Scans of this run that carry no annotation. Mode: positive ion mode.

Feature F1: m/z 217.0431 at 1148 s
```
    {199.123, 100%}
    {175.073, 78%}
    {146.982, 60%}
    {189.057, 59%}
    {161.013, 31%}
    {158.900, 19%}
    {133.098, 19%}
    {128.870, 14%}
    {172.965, 14%}
    {171.118, 13%}
    {130.946, 13%}
    {142.851, 11%}
    {107.050, 8%}
    {157.081, 7%}
    {187.066, 6%}
    {135.075, 6%}
    {181.094, 5%}
    {118.863, 5%}
```

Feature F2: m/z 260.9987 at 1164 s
```
    {243.068, 100%}
    {217.165, 34%}
    {201.007, 33%}
    {172.959, 25%}
    {177.184, 15%}
    {149.018, 12%}
    {244.210, 12%}
    {219.179, 12%}
    {139.033, 11%}
    {144.962, 11%}
    {204.036, 10%}
    {104.889, 8%}
    {215.180, 8%}
    {191.183, 7%}
    {176.196, 7%}
    {213.187, 7%}
    {245.738, 7%}
    {181.101, 6%}
```

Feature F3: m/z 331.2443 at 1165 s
```
    {313.185, 100%}
    {322.280, 19%}
    {243.073, 9%}
    {218.780, 8%}
    {191.096, 8%}
    {134.990, 7%}
    {249.108, 6%}
    {295.148, 6%}
    {285.208, 6%}
    {263.189, 6%}
    {148.934, 5%}
    {269.225, 5%}
    {303.106, 5%}
    {270.224, 5%}
    {229.255, 5%}
    {193.054, 3%}
    {257.128, 3%}
    {296.209, 3%}
```

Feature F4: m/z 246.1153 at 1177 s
```
    {165.068, 100%}
    {147.050, 62%}
    {175.075, 26%}
    {149.042, 17%}
    {132.946, 11%}
    {119.037, 9%}
    {92.886, 8%}
    {80.923, 7%}
    {218.109, 7%}
    {131.041, 6%}
    {106.954, 5%}
    {109.028, 5%}
    {140.117, 4%}
    {156.928, 4%}
    {203.174, 4%}
    {204.128, 4%}
    {120.920, 4%}
    {78.973, 3%}
```

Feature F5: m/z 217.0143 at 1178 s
```
    {198.900, 100%}
    {173.170, 60%}
    {147.049, 56%}
    {142.994, 49%}
    {188.970, 38%}
    {161.065, 29%}
    {175.064, 26%}
    {133.043, 26%}
    {170.853, 22%}
    {129.000, 20%}
    {121.030, 18%}
    {156.982, 17%}
    {109.002, 13%}
    {94.991, 11%}
    {118.930, 10%}
    {155.014, 9%}
    {148.919, 7%}
    {111.030, 7%}
```

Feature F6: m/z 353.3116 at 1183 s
```
    {261.241, 100%}
    {335.248, 53%}
    {243.202, 36%}
    {279.194, 10%}
    {317.309, 9%}
    {263.165, 6%}
    {187.029, 5%}
    {149.003, 4%}
    {163.104, 4%}
    {161.058, 4%}
    {177.017, 4%}
    {159.029, 4%}
    {173.055, 3%}
    {120.983, 3%}
    {146.989, 3%}
    {175.186, 3%}
    {165.078, 3%}
    {179.115, 3%}
```

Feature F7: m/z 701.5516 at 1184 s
```
    {539.397, 100%}
    {538.406, 37%}
    {537.453, 19%}
    {540.464, 7%}
    {365.221, 4%}
    {366.135, 3%}
    {367.095, 3%}
    {683.496, 2%}
```

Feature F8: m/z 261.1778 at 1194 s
```
    {243.165, 100%}
    {206.015, 97%}
    {247.068, 42%}
    {215.205, 31%}
    {246.097, 21%}
    {202.103, 17%}
    {149.067, 16%}
    {160.950, 13%}
    {146.920, 11%}
    {201.029, 10%}
    {203.019, 10%}
    {200.182, 9%}
    {233.100, 9%}
    {187.055, 9%}
    {218.998, 8%}
    {135.080, 7%}
    {195.169, 7%}
    {191.024, 6%}
```

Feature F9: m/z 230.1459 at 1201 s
```
    {130.948, 100%}
    {90.907, 75%}
    {129.015, 60%}
    {115.916, 32%}
    {174.048, 30%}
    {157.028, 13%}
    {145.993, 12%}
    {202.065, 10%}
    {212.127, 10%}
    {114.942, 8%}
    {155.899, 7%}
    {128.065, 5%}
    {102.931, 5%}
    {131.968, 5%}
    {166.090, 4%}
    {104.949, 3%}
    {167.052, 3%}
    {159.032, 3%}
```

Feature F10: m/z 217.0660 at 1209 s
```
    {199.109, 100%}
    {161.044, 90%}
    {175.069, 84%}
    {146.838, 51%}
    {171.081, 48%}
    {189.025, 41%}
    {132.994, 34%}
    {134.955, 30%}
    {142.855, 26%}
    {111.072, 25%}
    {128.978, 23%}
    {158.880, 18%}
    {156.838, 17%}
    {208.191, 14%}
    {120.925, 13%}
    {125.017, 12%}
    {145.021, 12%}
    {119.043, 10%}
```

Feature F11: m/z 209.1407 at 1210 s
```
    {193.080, 100%}
    {153.002, 27%}
    {135.052, 25%}
    {151.018, 15%}
    {124.948, 12%}
    {191.068, 10%}
    {167.051, 10%}
    {149.002, 10%}
    {194.124, 9%}
    {110.962, 7%}
    {165.055, 5%}
    {163.100, 5%}
    {136.843, 5%}
    {121.022, 4%}
    {108.918, 4%}
    {180.924, 3%}
    {92.971, 3%}
    {146.979, 3%}
```

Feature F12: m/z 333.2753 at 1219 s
```
    {315.224, 100%}
    {221.006, 62%}
    {235.128, 61%}
    {275.147, 54%}
    {199.014, 40%}
    {251.170, 36%}
    {247.156, 30%}
    {316.345, 17%}
    {324.859, 17%}
    {255.051, 16%}
    {173.143, 16%}
    {273.331, 14%}
    {305.108, 12%}
    {259.109, 11%}
    {287.117, 10%}
    {216.970, 8%}
    {212.197, 7%}
    {290.920, 7%}
```

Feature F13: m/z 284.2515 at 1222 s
```
    {242.126, 100%}
    {142.978, 78%}
    {144.951, 39%}
    {129.025, 37%}
    {171.042, 31%}
    {116.937, 26%}
    {90.919, 23%}
    {130.895, 22%}
    {119.001, 19%}
    {157.035, 18%}
    {127.965, 18%}
    {104.953, 17%}
    {159.108, 16%}
    {185.026, 16%}
    {140.851, 14%}
    {114.981, 13%}
    {106.929, 13%}
    {132.988, 12%}
```

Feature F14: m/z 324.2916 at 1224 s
```
    {306.227, 100%}
    {283.238, 41%}
    {208.940, 15%}
    {266.076, 13%}
    {293.045, 11%}
    {251.906, 11%}
    {237.171, 10%}
    {248.985, 9%}
    {132.065, 8%}
    {314.747, 8%}
    {115.932, 6%}
    {278.291, 6%}
    {242.036, 6%}
    {279.977, 5%}
    {248.151, 4%}
    {265.164, 4%}
    {267.042, 4%}
    {236.278, 4%}
```

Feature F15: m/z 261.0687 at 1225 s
```
    {243.207, 100%}
    {146.985, 57%}
    {187.108, 56%}
    {203.126, 52%}
    {204.927, 49%}
    {233.180, 44%}
    {179.089, 42%}
    {246.046, 42%}
    {206.122, 39%}
    {133.057, 34%}
    {201.999, 33%}
    {148.940, 26%}
    {165.022, 23%}
    {201.151, 22%}
    {180.052, 22%}
    {192.997, 19%}
    {160.920, 18%}
    {151.100, 17%}
```

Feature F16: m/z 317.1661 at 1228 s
```
    {260.957, 100%}
    {259.048, 21%}
    {299.298, 20%}
    {245.156, 14%}
    {281.116, 10%}
    {198.907, 5%}
    {243.113, 4%}
    {255.311, 4%}
    {186.988, 4%}
    {219.202, 4%}
    {200.930, 3%}
    {271.144, 3%}
    {257.237, 3%}
    {147.010, 3%}
    {105.958, 3%}
    {215.138, 3%}
    {275.982, 2%}
    {191.175, 2%}
```

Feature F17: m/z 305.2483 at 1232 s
```
    {287.212, 100%}
    {261.087, 27%}
    {249.069, 20%}
    {259.157, 13%}
    {197.060, 9%}
    {200.189, 8%}
    {245.208, 8%}
    {283.775, 6%}
    {232.993, 6%}
    {247.146, 6%}
    {123.160, 4%}
    {207.208, 4%}
    {201.086, 4%}
    {221.181, 4%}
    {192.934, 4%}
    {277.182, 4%}
    {179.090, 3%}
    {113.081, 3%}
```

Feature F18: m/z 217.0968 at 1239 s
```
    {199.122, 100%}
    {161.052, 53%}
    {174.958, 49%}
    {173.059, 36%}
    {189.188, 32%}
    {146.912, 27%}
    {143.062, 15%}
    {117.071, 13%}
    {128.950, 13%}
    {106.977, 10%}
    {173.889, 9%}
    {156.888, 9%}
    {91.018, 9%}
    {159.023, 8%}
    {105.044, 8%}
    {80.922, 7%}
    {202.012, 6%}
    {123.006, 5%}
```

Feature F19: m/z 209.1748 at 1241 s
```
    {193.086, 100%}
    {209.178, 23%}
    {152.989, 19%}
    {135.032, 15%}
    {194.163, 12%}
    {191.089, 11%}
    {151.008, 10%}
    {124.935, 9%}
    {136.990, 8%}
    {148.950, 8%}
    {106.971, 7%}
    {111.007, 7%}
    {167.106, 6%}
    {181.058, 5%}
    {164.964, 4%}
    {139.124, 3%}
    {173.157, 3%}
    {167.969, 3%}
```

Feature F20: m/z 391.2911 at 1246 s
```
    {321.178, 100%}
    {373.382, 20%}
    {333.062, 13%}
    {273.282, 10%}
    {309.149, 7%}
    {322.043, 7%}
    {289.197, 5%}
    {355.333, 5%}
    {281.121, 5%}
    {331.296, 5%}
    {269.199, 4%}
    {254.148, 4%}
    {361.159, 3%}
    {258.794, 3%}
    {347.231, 3%}
    {301.273, 3%}
    {335.112, 3%}
    {340.809, 3%}
```

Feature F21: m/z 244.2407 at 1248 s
```
    {144.999, 100%}
    {116.942, 68%}
    {131.001, 34%}
    {90.932, 31%}
    {187.970, 30%}
    {142.918, 29%}
    {171.056, 27%}
    {128.969, 26%}
    {129.956, 24%}
    {174.055, 17%}
    {105.026, 13%}
    {216.142, 11%}
    {127.973, 11%}
    {115.884, 9%}
    {114.918, 8%}
    {157.028, 6%}
    {102.886, 5%}
    {133.063, 5%}
```

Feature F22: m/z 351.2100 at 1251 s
```
    {259.164, 100%}
    {241.137, 58%}
    {161.056, 21%}
    {146.981, 15%}
    {333.347, 15%}
    {291.201, 9%}
    {158.950, 8%}
    {175.160, 8%}
    {293.176, 7%}
    {261.124, 7%}
    {277.119, 6%}
    {275.233, 6%}
    {231.191, 6%}
    {171.021, 6%}
    {185.153, 5%}
    {315.265, 5%}
    {199.151, 4%}
    {163.109, 4%}
```

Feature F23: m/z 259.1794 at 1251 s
```
    {241.273, 100%}
    {185.100, 36%}
    {147.119, 20%}
    {132.975, 18%}
    {173.078, 15%}
    {175.142, 15%}
    {161.005, 13%}
    {159.081, 12%}
    {203.057, 12%}
    {217.050, 11%}
    {145.083, 10%}
    {231.197, 9%}
    {199.195, 9%}
    {90.873, 7%}
    {229.136, 6%}
    {118.985, 6%}
    {157.115, 6%}
    {181.061, 5%}
```

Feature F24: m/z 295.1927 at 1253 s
```
    {221.022, 100%}
    {239.040, 49%}
    {277.149, 20%}
    {249.152, 9%}
    {203.086, 6%}
    {160.995, 4%}
    {195.113, 4%}
    {237.124, 4%}
    {267.189, 4%}
    {193.134, 3%}
    {139.004, 3%}
    {225.050, 3%}
    {179.092, 3%}
    {259.250, 3%}
```

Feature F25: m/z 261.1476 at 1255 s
```
    {243.118, 100%}
    {229.286, 26%}
    {246.302, 23%}
    {201.145, 21%}
    {188.928, 13%}
    {205.161, 8%}
    {219.909, 8%}
    {217.275, 7%}
    {158.929, 7%}
    {247.020, 6%}
    {134.978, 5%}
    {147.094, 5%}
    {185.025, 5%}
    {119.015, 4%}
    {215.060, 4%}
    {202.085, 4%}
    {163.012, 4%}
    {203.253, 4%}
```

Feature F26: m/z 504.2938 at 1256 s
```
    {486.452, 100%}
    {226.105, 43%}
    {244.216, 27%}
    {432.516, 14%}
    {414.496, 7%}
    {154.090, 6%}
    {208.182, 6%}
    {282.166, 4%}
    {281.108, 3%}
    {448.363, 3%}
    {487.252, 3%}
    {183.822, 2%}
```

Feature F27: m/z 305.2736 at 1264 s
```
    {287.186, 100%}
    {213.269, 56%}
    {247.220, 32%}
    {259.153, 30%}
    {244.989, 25%}
    {262.187, 17%}
    {123.022, 15%}
    {269.339, 14%}
    {264.014, 13%}
    {216.946, 13%}
    {273.788, 12%}
    {260.964, 8%}
    {148.816, 7%}
    {94.880, 7%}
    {178.108, 6%}
    {230.972, 6%}
    {200.018, 6%}
    {286.170, 6%}
```

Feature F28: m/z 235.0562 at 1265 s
```
    {217.048, 100%}
    {179.016, 64%}
    {175.121, 50%}
    {199.069, 44%}
    {188.988, 15%}
    {121.022, 13%}
    {173.114, 11%}
    {139.064, 9%}
    {94.913, 7%}
    {152.968, 7%}
    {165.028, 6%}
    {161.007, 6%}
    {157.037, 5%}
    {135.007, 4%}
    {158.977, 3%}
    {146.952, 3%}
    {107.053, 2%}
    {171.077, 2%}
```

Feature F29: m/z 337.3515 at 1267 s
```
    {126.876, 100%}
    {319.119, 45%}
    {128.997, 23%}
    {301.320, 17%}
    {279.210, 11%}
    {181.148, 5%}
    {293.202, 5%}
    {245.221, 4%}
    {221.068, 4%}
    {295.708, 4%}
    {307.264, 4%}
    {320.386, 3%}
    {235.157, 3%}
    {251.181, 3%}
    {290.301, 3%}
    {164.048, 3%}
    {309.359, 3%}
    {259.199, 3%}
```

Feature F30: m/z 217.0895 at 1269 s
```
    {199.068, 100%}
    {189.183, 34%}
    {160.973, 24%}
    {173.147, 22%}
    {175.136, 19%}
    {147.017, 16%}
    {158.931, 14%}
    {157.005, 13%}
    {118.942, 7%}
    {170.991, 7%}
    {135.021, 6%}
    {145.075, 5%}
    {132.950, 5%}
    {143.040, 4%}
    {130.927, 4%}
    {104.900, 3%}
    {202.072, 3%}
    {125.013, 3%}
```

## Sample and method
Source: Echinacea purpurea
Mass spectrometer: LTQ XL
Sample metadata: material: cone extract
Study: Analysis of botanicals and botanical supplements by LC-MS/MS-based molecular networking: approaches for annotating plant metabolites and authentication
